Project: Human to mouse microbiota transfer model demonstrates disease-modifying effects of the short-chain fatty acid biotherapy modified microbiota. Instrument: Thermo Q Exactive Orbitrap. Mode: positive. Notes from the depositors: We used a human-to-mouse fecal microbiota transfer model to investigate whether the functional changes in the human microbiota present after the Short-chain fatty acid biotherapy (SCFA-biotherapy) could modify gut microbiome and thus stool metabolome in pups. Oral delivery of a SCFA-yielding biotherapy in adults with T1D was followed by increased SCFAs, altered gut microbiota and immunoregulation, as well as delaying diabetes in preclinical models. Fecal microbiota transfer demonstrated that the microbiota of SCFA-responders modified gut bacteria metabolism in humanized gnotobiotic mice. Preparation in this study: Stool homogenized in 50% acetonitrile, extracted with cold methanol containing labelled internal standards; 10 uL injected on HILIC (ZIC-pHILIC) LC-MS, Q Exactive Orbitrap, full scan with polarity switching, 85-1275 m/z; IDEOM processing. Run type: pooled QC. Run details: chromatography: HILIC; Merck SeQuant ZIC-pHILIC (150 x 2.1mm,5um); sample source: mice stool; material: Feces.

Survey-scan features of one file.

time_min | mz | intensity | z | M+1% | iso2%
7.88 | 330.1181 | 1.4e6 | - | - | -
7.88 | 282.1461 | 1.2e6 | - | - | -
7.88 | 344.1701 | 1.2e6 | - | - | -
7.88 | 258.0802 | 1.1e6 | - | - | -
7.90 | 173.0926 | 2.0e6 | - | - | -
7.90 | 331.1986 | 2.0e6 | - | - | -
7.90 | 235.0605 | 1.5e6 | - | - | -
7.90 | 349.1403 | 1.4e6 | - | - | -
7.90 | 432.1508 | 1.3e6 | - | - | -
7.90 | 237.0982 | 1.2e6 | - | - | -
7.90 | 360.2134 | 1.1e6 | - | - | -
7.91 | 293.0637 | 3.6e6 | - | - | -
7.91 | 198.0878 | 3.5e6 | - | - | -
7.91 | 180.1024 | 1.5e6 | - | - | -
7.91 | 195.0768 | 1.2e6 | - | - | -
7.93 | 120.0559 | 2.3e6 | - | - | -
7.93 | 280.1401 | 1.8e6 | - | - | -
7.93 | 210.0877 | 1.5e6 | - | - | -
7.93 | 223.0606 | 1.3e6 | - | - | -
7.94 | 213.0875 | 4.4e6 | - | - | -
7.94 | 190.0867 | 2.3e6 | - | - | -
7.94 | 414.1397 | 1.9e6 | - | - | -
7.94 | 399.1875 | 1.7e6 | - | - | -
7.94 | 241.1282 | 1.5e6 | - | - | -
7.94 | 394.1977 | 1.2e6 | - | - | -
7.94 | 268.1547 | 1.1e6 | - | - | -
7.94 | 205.0978 | 1.0e6 | - | - | -
7.96 | 238.1442 | 4.0e6 | - | - | -
7.96 | 190.1444 | 3.9e6 | - | - | -
7.96 | 269.1624 | 3.6e6 | - | - | -
7.96 | 467.2516 | 2.4e6 | - | - | -
7.96 | 301.0860 | 2.1e6 | - | - | -
7.96 | 556.1561 | 1.7e6 | - | - | -
7.96 | 408.2138 | 1.7e6 | - | - | -
7.96 | 220.1086 | 1.3e6 | - | - | -
7.97 | 128.0709 | 3.2e6 | - | - | -
7.97 | 194.1182 | 2.7e6 | - | - | -
7.97 | 333.1573 | 2.2e6 | - | - | -
7.97 | 234.0435 | 1.3e6 | - | - | -
7.97 | 261.1451 | 1.3e6 | - | - | -
7.97 | 134.0815 | 1.2e6 | - | - | -
7.99 | 233.1027 | 2.7e6 | - | - | -
7.99 | 245.1029 | 2.4e6 | - | - | -
7.99 | 207.0854 | 1.7e6 | - | - | -
7.99 | 352.1708 | 1.3e6 | - | - | -
7.99 | 338.1725 | 1.1e6 | - | - | -
7.99 | 282.1095 | 1.1e6 | - | - | -
8.00 | 628.1872 | 1.8e6 | - | - | -
8.00 | 286.1076 | 1.4e6 | - | - | -
8.00 | 335.1366 | 1.4e6 | - | - | -
8.00 | 196.0617 | 1.1e6 | - | - | -
8.02 | 224.0594 | 4.5e6 | - | - | -
8.02 | 276.1082 | 2.5e6 | - | - | -
8.02 | 130.0866 | 1.4e6 | - | - | -
8.02 | 312.1585 | 1.2e6 | - | - | -
8.03 | 111.0441 | 4.5e6 | - | - | -
8.03 | 318.0975 | 3.5e6 | - | - | -
8.03 | 189.0876 | 3.1e6 | - | - | -
8.03 | 315.1547 | 2.1e6 | - | - | -
8.03 | 318.1553 | 2.0e6 | - | - | -
8.03 | 330.1007 | 2.0e6 | - | - | -
8.03 | 183.0770 | 1.6e6 | - | - | -
8.03 | 115.0504 | 1.1e6 | - | - | -
8.03 | 283.0795 | 1.1e6 | - | - | -
8.03 | 208.1338 | 1.0e6 | - | - | -
8.05 | 418.1615 | 4.3e6 | 1 | 25 | -
8.05 | 290.1720 | 2.6e6 | - | - | -
8.05 | 228.1075 | 2.5e6 | - | - | -
8.05 | 268.1042 | 2.1e6 | - | - | -
8.05 | 286.1768 | 1.9e6 | - | - | -
8.05 | 209.0926 | 1.7e6 | - | - | -
8.05 | 211.1190 | 1.6e6 | - | - | -
8.05 | 190.1272 | 1.6e6 | - | - | -
8.05 | 132.0446 | 1.5e6 | - | - | -
8.05 | 307.2020 | 1.3e6 | - | - | -
8.05 | 400.1860 | 1.3e6 | - | - | -
8.05 | 118.0653 | 1.3e6 | - | - | -
8.05 | 148.0972 | 1.2e6 | - | - | -
8.05 | 366.1768 | 1.1e6 | - | - | -
8.05 | 373.1745 | 1.0e6 | - | - | -
8.06 | 210.0767 | 3.6e6 | - | - | -
8.06 | 265.1184 | 3.0e6 | - | - | -
8.06 | 140.0709 | 2.2e6 | - | - | -
8.06 | 214.0714 | 2.2e6 | - | - | -
8.06 | 240.1438 | 1.1e6 | - | - | -
8.08 | 217.1188 | 3.0e6 | - | - | -
8.08 | 380.1822 | 1.5e6 | - | - | -
8.08 | 169.0765 | 1.5e6 | - | - | -
8.08 | 377.1926 | 1.4e6 | - | - | -
8.08 | 192.0806 | 1.3e6 | - | - | -
8.08 | 578.3300 | 1.2e6 | - | - | -
8.09 | 192.0848 | 2.5e6 | - | - | -
8.09 | 316.1524 | 1.2e6 | - | - | -
8.09 | 405.1062 | 1.2e6 | - | - | -
8.09 | 245.1391 | 1.2e6 | - | - | -
8.11 | 128.0495 | 3.1e6 | - | - | -
8.11 | 220.1373 | 1.3e6 | - | - | -
8.11 | 329.1711 | 1.2e6 | - | - | -
8.11 | 247.1091 | 1.1e6 | - | - | -
8.12 | 150.0917 | 4.9e6 | - | - | -
8.12 | 168.0660 | 3.4e6 | - | - | -
8.12 | 228.1347 | 3.1e6 | - | - | -
8.12 | 221.0952 | 2.3e6 | - | - | -
8.12 | 440.1444 | 1.3e6 | - | - | -
8.12 | 320.1825 | 1.3e6 | - | - | -
8.14 | 269.1494 | 5.1e6 | - | - | -
8.14 | 228.1235 | 4.7e6 | - | - | -
8.14 | 164.1074 | 2.9e6 | - | - | -
8.14 | 343.1605 | 2.4e6 | - | - | -
8.14 | 236.1284 | 1.7e6 | - | - | -
8.14 | 291.1343 | 1.5e6 | - | - | -
8.14 | 324.1081 | 1.4e6 | - | - | -
8.14 | 280.1288 | 1.3e6 | - | - | -
8.14 | 338.1719 | 1.1e6 | - | - | -
8.14 | 249.0862 | 1.1e6 | - | - | -
8.14 | 150.0553 | 1.1e6 | - | - | -
8.14 | 302.1732 | 1.0e6 | - | - | -
8.15 | 223.1083 | 4.6e6 | - | - | -
8.15 | 239.1141 | 3.8e6 | - | - | -
8.15 | 377.1457 | 3.8e6 | - | - | -
8.15 | 240.0872 | 3.8e6 | - | - | -
8.15 | 186.0961 | 1.5e6 | - | - | -
8.15 | 306.1557 | 1.4e6 | - | - | -
8.15 | 373.2336 | 1.1e6 | - | - | -
8.17 | 377.1713 | 4.9e6 | - | - | -
8.17 | 356.1337 | 1.7e6 | - | - | -
8.17 | 167.0820 | 1.5e6 | - | - | -
8.17 | 187.0720 | 1.3e6 | - | - | -
8.17 | 264.0867 | 1.2e6 | - | - | -
8.18 | 226.0715 | 5.1e6 | - | - | -
8.18 | 232.1548 | 1.9e6 | - | - | -
8.18 | 346.1772 | 1.9e6 | - | - | -
8.18 | 322.2131 | 1.5e6 | - | - | -
8.18 | 305.1245 | 1.1e6 | - | - | -
8.20 | 228.0983 | 3.9e6 | - | - | -
8.20 | 344.1332 | 2.3e6 | - | - | -
8.20 | 301.1763 | 1.6e6 | - | - | -
8.20 | 257.1018 | 1.5e6 | - | - | -
8.20 | 260.0782 | 1.4e6 | - | - | -
8.21 | 259.0748 | 2.2e6 | - | - | -
8.21 | 304.1658 | 2.0e6 | - | - | -
8.21 | 259.1657 | 1.9e6 | - | - | -
8.21 | 287.1434 | 1.7e6 | - | - | -
8.21 | 227.0928 | 1.4e6 | - | - | -
8.21 | 317.1364 | 1.3e6 | - | - | -
8.23 | 313.1189 | 4.6e6 | - | - | -
8.23 | 155.0819 | 4.4e6 | - | - | -
8.23 | 378.1735 | 1.8e6 | - | - | -
8.23 | 407.2657 | 1.5e6 | - | - | -
8.23 | 220.0979 | 1.5e6 | - | - | -
8.23 | 335.1724 | 1.2e6 | - | - | -
8.23 | 421.1623 | 1.1e6 | - | - | -
8.24 | 241.1181 | 4.3e6 | - | - | -
8.24 | 342.1186 | 1.7e6 | - | - | -
8.24 | 199.0801 | 1.0e6 | - | - | -
8.26 | 264.1454 | 1.6e6 | - | - | -
8.27 | 224.1399 | 4.2e6 | - | - | -
8.27 | 282.1331 | 3.7e6 | - | - | -
8.27 | 115.0869 | 2.3e6 | - | - | -
8.27 | 351.1551 | 2.0e6 | - | - | -
8.27 | 222.0985 | 1.6e6 | - | - | -
8.27 | 287.0705 | 1.6e6 | - | - | -
8.27 | 254.1141 | 1.4e6 | - | - | -
8.27 | 144.9825 | 1.4e6 | - | - | -
8.27 | 225.0874 | 1.3e6 | - | - | -
8.27 | 351.1759 | 1.2e6 | - | - | -
8.27 | 397.1631 | 1.0e6 | - | - | -
8.27 | 204.0665 | 1.0e6 | - | - | -
8.29 | 322.1769 | 3.7e6 | - | - | -
8.29 | 441.1872 | 2.2e6 | - | - | -
8.29 | 171.0849 | 1.6e6 | - | - | -
8.29 | 294.1189 | 1.4e6 | - | - | -
8.29 | 258.0800 | 1.3e6 | - | - | -
8.29 | 219.1060 | 1.2e6 | - | - | -
8.29 | 243.1071 | 1.1e6 | - | - | -
8.29 | 253.6583 | 1.1e6 | - | - | -
8.29 | 246.1130 | 1.0e6 | - | - | -
8.30 | 278.1605 | 1.9e6 | - | - | -
8.33 | 263.1396 | 1.6e6 | - | - | -
8.33 | 181.1075 | 1.4e6 | - | - | -
8.33 | 319.2022 | 1.4e6 | - | - | -
8.35 | 252.0871 | 4.2e6 | - | - | -
8.35 | 352.1994 | 4.0e6 | - | - | -
8.35 | 276.1448 | 3.2e6 | - | - | -
8.35 | 200.1035 | 2.3e6 | - | - | -
8.35 | 376.1602 | 2.3e6 | - | - | -
8.35 | 145.0863 | 1.6e6 | - | - | -
8.35 | 159.0850 | 1.4e6 | - | - | -
8.35 | 141.1138 | 1.1e6 | - | - | -
8.35 | 151.0394 | 1.0e6 | - | - | -
8.35 | 250.1293 | 1.0e6 | - | - | -
8.36 | 226.0827 | 2.5e6 | - | - | -
8.36 | 182.1181 | 2.1e6 | - | - | -
8.36 | 218.0930 | 1.6e6 | - | - | -
8.36 | 598.1768 | 1.2e6 | - | - | -
8.38 | 401.2876 | 1.6e6 | - | - | -
8.38 | 157.0864 | 1.2e6 | - | - | -
8.39 | 311.1035 | 4.9e6 | - | - | -
8.39 | 334.1293 | 1.2e6 | - | - | -
8.42 | 169.0612 | 1.7e6 | - | - | -
